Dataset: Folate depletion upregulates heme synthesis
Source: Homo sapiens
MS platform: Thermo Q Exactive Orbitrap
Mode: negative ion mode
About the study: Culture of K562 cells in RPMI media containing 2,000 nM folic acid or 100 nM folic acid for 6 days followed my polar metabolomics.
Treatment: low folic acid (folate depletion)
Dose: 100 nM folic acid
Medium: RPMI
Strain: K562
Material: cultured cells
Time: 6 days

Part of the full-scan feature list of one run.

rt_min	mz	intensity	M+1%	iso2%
0.18	135.030	2.9e5	-	-
0.21	166.054	4.7e5	-	-
0.21	116.928	1.6e5	-	-
0.23	100.986	3.3e5	-	-
0.48	166.054	4.9e5	-	-
0.53	115.076	1.6e5	-	-
0.58	166.054	5.0e5	-	-
0.61	122.967	2.0e5	-	-
0.86	166.054	5.0e5	-	-
0.89	76.970	3.3e5	-	-
0.96	166.054	4.8e5	-	-
1.06	166.054	4.7e5	-	-
1.20	76.970	3.1e5	-	-
1.28	166.054	4.8e5	-	-
1.39	76.970	3.1e5	-	-
1.42	96.977	1.2e5	-	-
1.59	393.769	1.5e5	53	-
1.61	867.521	8.2e5	43	30
1.61	911.568	6.5e5	57	-
1.61	819.521	6.5e5	44	-
1.61	786.533	5.7e5	43	-
1.61	861.554	5.6e5	55	-
1.61	909.553	5.2e5	50	-
1.61	845.538	3.8e5	50	-
1.61	773.537	3.8e5	-	-
1.61	833.521	2.8e5	-	-
1.61	775.553	2.7e5	69	-
1.61	821.535	2.6e5	48	-
1.61	810.533	2.1e5	47	-
1.61	857.523	2.0e5	46	-
1.61	745.506	1.9e5	-	-
1.61	859.538	1.7e5	63	-
1.61	843.523	1.7e5	51	-
1.61	465.304	1.6e5	30	-
1.61	832.516	1.4e5	-	-
1.61	907.536	1.4e5	61	-
1.61	817.506	1.3e5	-	-
1.61	814.564	1.3e5	57	-
1.61	392.761	1.3e5	35	-
1.61	799.553	1.1e5	58	-
1.61	416.761	1.1e5	49	-
1.61	841.507	1.1e5	-	-
1.61	463.264	9.9e4	54	-
1.61	881.524	9.7e4	-	-
1.61	417.769	9.5e4	42	-
1.61	797.537	9.1e4	50	-
1.61	808.516	8.8e4	-	-
1.61	793.506	8.5e4	-	-
1.61	719.491	8.4e4	-	-
1.61	871.546	8.2e4	-	-
1.61	771.522	8.1e4	-	-
1.61	379.753	7.5e4	30	-
1.64	746.515	5.2e5	-	-
1.64	945.359	4.0e5	60	19
1.64	760.519	3.9e5	52	89
1.64	889.584	3.5e5	46	17
1.64	774.546	3.1e5	-	-
1.64	892.574	2.5e5	49	-
1.64	720.500	2.0e5	43	-
1.64	896.604	1.9e5	41	24
1.64	273.127	1.7e5	36	-
1.64	697.294	1.6e5	43	16
1.64	365.342	1.5e5	22	-
1.64	768.558	1.1e5	-	-
1.64	812.548	1.1e5	40	-
1.64	421.226	9.9e4	16	-
1.66	534.488	3.4e5	39	-
1.66	688.495	1.1e5	38	-
1.66	508.473	1.1e5	44	-
1.66	506.457	8.0e4	27	-
1.66	409.311	7.8e4	36	-
1.68	339.200	8.1e5	18	4
1.68	844.575	7.8e5	45	-
1.68	722.516	6.4e5	51	15
1.68	536.504	5.7e5	34	5
1.68	866.560	5.3e5	50	-
1.68	644.600	4.9e5	48	-
1.68	714.511	3.5e5	43	-
1.68	840.544	3.3e5	47	-
1.68	699.499	3.2e5	61	16
1.68	894.590	3.0e5	52	-
1.68	740.526	2.7e5	42	-
1.68	750.548	2.7e5	-	-
1.68	772.532	2.4e5	-	-
1.68	738.512	2.3e5	50	-
1.68	872.605	2.2e5	39	-
1.68	91.178	2.1e5	-	-
1.68	832.574	1.9e5	38	-
1.68	91.176	1.8e5	-	-
1.68	239.059	1.7e5	-	-
1.68	874.621	1.5e5	45	-
1.68	758.574	1.4e5	50	-
1.68	736.494	1.3e5	39	-
1.68	804.580	1.3e5	59	-
1.68	671.467	1.3e5	54	-
1.68	852.581	1.2e5	42	-
1.68	834.588	1.2e5	47	-
1.68	826.563	1.2e5	-	-
1.68	728.526	1.1e5	49	-
1.68	91.289	9.9e4	-	-
1.68	730.541	8.4e4	-	-
1.68	91.287	8.2e4	-	-
1.68	854.596	7.9e4	-	-
1.70	673.484	3.0e5	41	14
1.70	646.616	2.3e5	53	18
1.70	309.280	1.2e5	25	-
1.70	309.173	8.1e4	-	-
1.71	297.153	6.8e5	16	3
1.71	716.526	4.9e5	43	12
1.71	265.147	4.1e5	8	-
1.71	700.532	2.3e5	44	-
1.71	806.559	2.3e5	44	-
1.71	327.233	2.2e5	25	-
1.71	806.595	1.6e5	41	-
1.71	303.233	1.5e5	22	-
1.71	329.248	1.5e5	27	-
1.71	816.542	1.3e5	62	-
1.71	618.585	1.3e5	55	9
1.71	388.155	1.3e5	-	-
1.71	645.451	1.1e5	-	-
1.71	616.473	1.0e5	39	-
1.71	770.575	1.0e5	-	-
1.71	697.483	9.7e4	58	-
1.71	726.547	9.4e4	-	-
1.71	765.572	9.2e4	-	-
1.71	555.273	8.1e4	20	-
1.71	778.567	7.5e4	59	-
1.75	763.565	6.2e5	-	-
1.75	253.217	2.2e5	-	-
1.75	761.551	1.5e5	60	-
1.75	279.233	1.0e5	25	-
1.75	735.532	9.2e4	57	-
1.75	390.240	8.8e4	-	-
1.75	751.554	8.6e4	-	-
1.79	227.201	4.3e5	-	-
1.79	241.217	1.5e5	-	-
1.80	297.061	7.6e5	16	-
1.80	327.036	3.2e5	18	-
1.80	482.175	7.7e4	-	-
1.82	345.083	5.2e5	16	-
1.82	199.170	3.2e5	-	-
1.82	764.568	2.5e5	-	-
1.82	164.084	1.3e5	-	-
1.82	308.041	1.3e5	-	-
1.82	399.057	1.3e5	-	-
1.82	488.104	1.1e5	-	-
1.82	297.025	1.1e5	-	-
1.82	402.068	9.8e4	-	-
1.82	599.321	9.6e4	24	-
1.82	299.201	8.7e4	-	-
1.84	584.357	6.2e5	33	6
1.84	329.051	5.4e5	16	-
1.84	299.041	5.0e5	14	-
1.84	413.072	4.6e5	19	-
1.84	555.111	1.2e5	24	-
1.84	469.062	1.1e5	-	-
1.84	309.025	1.1e5	-	-
1.84	630.343	9.4e4	36	-
1.84	236.096	9.1e4	-	-
1.86	368.062	6.7e5	14	-
1.86	243.051	3.2e5	-	-
1.86	257.066	2.6e5	-	-
1.86	343.067	1.6e5	-	-
1.86	242.043	1.5e5	-	-
1.86	437.267	1.3e5	-	-
1.86	220.178	1.3e5	-	-
1.86	456.078	1.3e5	-	-
1.86	460.109	1.2e5	-	-
1.86	400.052	1.2e5	-	-
1.86	454.099	9.7e4	-	-
1.86	211.134	9.6e4	-	-
1.86	403.088	8.9e4	-	-
1.86	444.114	8.0e4	-	-
1.86	357.083	7.6e4	-	-
1.89	328.013	2.6e5	-	-
1.89	167.035	9.6e4	-	-
1.89	474.089	9.4e4	-	-
1.89	470.094	8.0e4	-	-
1.91	426.067	1.8e5	-	-
1.91	380.062	8.3e4	-	-
1.93	498.289	6.4e5	28	-
1.93	282.025	6.4e5	12	-
1.93	324.072	5.9e5	12	-
1.93	382.078	4.8e5	10	-
1.93	317.087	4.6e5	-	-
1.93	337.068	4.6e5	10	-
1.93	582.342	4.5e5	38	-
1.93	311.060	4.3e5	16	-
1.93	185.154	3.1e5	-	-
1.93	375.057	2.7e5	-	-
1.93	282.062	2.4e5	-	-
1.93	409.236	2.2e5	23	-
1.93	435.252	2.1e5	26	-
1.93	255.014	1.9e5	-	-
1.93	266.030	1.8e5	-	-
1.93	478.294	1.8e5	25	-
1.93	504.099	1.8e5	16	-
1.93	290.088	1.8e5	-	-
1.93	368.099	1.7e5	-	-
1.93	480.309	1.7e5	-	-
